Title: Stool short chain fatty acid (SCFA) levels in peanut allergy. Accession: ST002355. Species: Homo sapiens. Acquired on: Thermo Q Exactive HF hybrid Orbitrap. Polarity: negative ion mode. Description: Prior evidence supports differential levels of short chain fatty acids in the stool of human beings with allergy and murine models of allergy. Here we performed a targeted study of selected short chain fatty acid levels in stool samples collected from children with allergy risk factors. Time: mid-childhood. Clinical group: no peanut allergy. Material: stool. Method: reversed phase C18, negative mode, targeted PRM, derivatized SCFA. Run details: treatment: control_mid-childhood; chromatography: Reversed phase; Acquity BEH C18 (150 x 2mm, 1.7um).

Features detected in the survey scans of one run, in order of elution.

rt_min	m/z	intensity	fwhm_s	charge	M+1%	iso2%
8.57	225.9157	6.7e3	58	-	-	-
8.57	174.9967	2.2e4	15	-	-	-
8.57	284.9325	6.8e3	19	-	-	-
8.57	151.0118	5.2e3	3	-	-	-
8.57	356.8314	1.1e4	58	-	-	-
8.57	219.8626	6.5e3	15	-	-	-
8.58	213.1132	9.2e3	6	-	-	-
8.58	180.8124	6.2e3	7	-	-	-
8.58	420.8605	6.1e3	32	-	-	-
8.58	243.0112	6.1e3	14	-	-	-
8.58	354.8964	5.7e3	8	-	-	-
8.59	182.9213	2.4e4	9	-	-	-
8.59	235.9907	1.5e4	15	-	-	-
8.59	181.0158	1.0e4	11	-	-	-
8.59	389.8926	6.5e3	47	-	-	-
8.59	207.9844	6.3e3	23	-	-	-
8.59	192.9708	5.8e3	6	-	-	-
8.59	174.8868	5.2e3	7	-	-	-
8.59	262.9122	3.1e4	61	-	-	-
8.59	215.0098	2.0e4	2	-	-	-
8.59	325.9018	1.6e4	59	-	-	-
8.59	458.8629	7.2e3	37	-	-	-
8.59	343.8943	6.0e3	25	-	-	-
8.59	171.0195	5.9e3	2	-	-	-
8.60	170.8704	8.7e3	54	-	-	-
8.60	247.0840	8.0e3	3	-	-	-
8.60	255.8225	5.6e3	14	-	-	-
8.60	160.8414	1.1e4	24	-	-	-
8.60	326.8551	5.8e3	18	-	-	-
8.60	342.8256	5.2e3	11	-	-	-
8.61	223.9022	8.9e3	25	-	-	-
8.61	431.1331	6.4e3	3	-	-	-
8.61	293.0898	5.3e3	3	-	-	-
8.61	190.8881	5.3e3	28	-	-	-
8.61	363.8895	5.1e3	20	-	-	-
8.62	174.9135	1.7e4	4	-	-	-
8.62	352.8728	7.2e3	24	-	-	-
8.62	411.8557	6.2e3	57	-	-	-
8.62	252.9971	1.4e4	59	-	-	-
8.62	365.8899	8.3e3	4	-	-	-
8.62	222.0521	7.5e3	3	-	-	-
8.62	187.9341	6.9e3	28	-	-	-
8.63	191.9315	1.2e4	43	-	-	-
8.63	248.9191	9.2e3	47	-	-	-
8.63	400.9102	5.9e3	5	-	-	-
8.63	375.8787	2.3e4	61	-	-	-
8.63	174.9156	1.5e4	1	-	-	-
8.63	488.8298	1.4e4	59	-	-	-
8.63	386.9753	9.7e3	1	-	-	-
8.63	182.9212	2.5e4	2	-	-	-
8.64	211.0975	1.0e4	22	-	-	-
8.64	223.2015	7.3e3	3	-	-	-
8.64	289.8908	5.9e3	9	-	-	-
8.64	276.9226	5.6e3	33	-	-	-
8.64	369.8616	1.3e4	59	-	-	-
8.64	486.0089	6.7e3	3	-	-	-
8.64	477.0764	6.1e3	2	-	-	-
8.64	232.9870	5.7e3	16	-	-	-
8.64	453.9275	5.7e3	8	-	-	-
8.64	318.8755	5.6e3	14	-	-	-
8.64	317.8928	5.4e3	21	-	-	-
8.65	483.9977	3.3e4	5	-	-	-
8.65	487.0036	3.2e4	3	-	-	-
8.65	472.0846	9.4e3	4	-	-	-
8.65	469.0311	9.0e3	4	-	-	-
8.65	485.0745	6.2e3	3	-	-	-
8.65	234.9344	7.5e3	58	-	-	-
8.65	267.8873	7.0e3	33	-	-	-
8.65	471.1393	6.9e3	4	-	-	-
8.65	489.0010	5.5e3	3	-	-	-
8.66	346.1375	1.5e4	3	-	-	-
8.66	491.0712	9.9e3	3	-	-	-
8.66	457.0999	5.8e3	2	-	-	-
8.66	237.9563	5.7e3	3	-	-	-
8.66	447.0626	5.7e3	2	-	-	-
8.66	256.9376	5.6e3	2	-	-	-
8.66	373.1565	2.4e4	3	-	-	-
8.66	373.0910	2.3e4	3	-	-	-
8.66	467.0330	1.2e4	3	-	-	-
8.66	378.1483	1.1e4	3	-	-	-
8.66	471.0592	7.6e3	2	-	-	-
8.66	234.0523	6.8e3	4	-	-	-
8.66	218.9703	6.6e3	57	-	-	-
8.66	326.8551	6.6e3	34	-	-	-
8.67	485.9953	2.1e4	5	-	-	-
8.67	445.0656	1.7e4	3	-	-	-
8.67	278.9716	5.9e3	33	-	-	-
8.67	254.9420	5.1e3	9	-	-	-
8.67	348.8599	5.7e3	22	-	-	-
8.67	410.8133	5.3e3	11	-	-	-
8.67	420.8422	2.8e4	60	-	-	-
8.67	380.2380	2.0e4	15	-	-	-
8.67	199.0022	6.1e3	32	-	-	-
8.67	155.0456	5.4e3	8	-	-	-
8.68	307.1418	7.9e3	3	-	-	-
8.68	415.8675	7.2e3	17	-	-	-
8.68	241.1327	1.1e4	4	-	-	-
8.69	199.8993	1.1e4	12	-	-	-
8.69	183.9128	6.4e3	10	-	-	-
8.69	180.8125	6.2e3	3	-	-	-
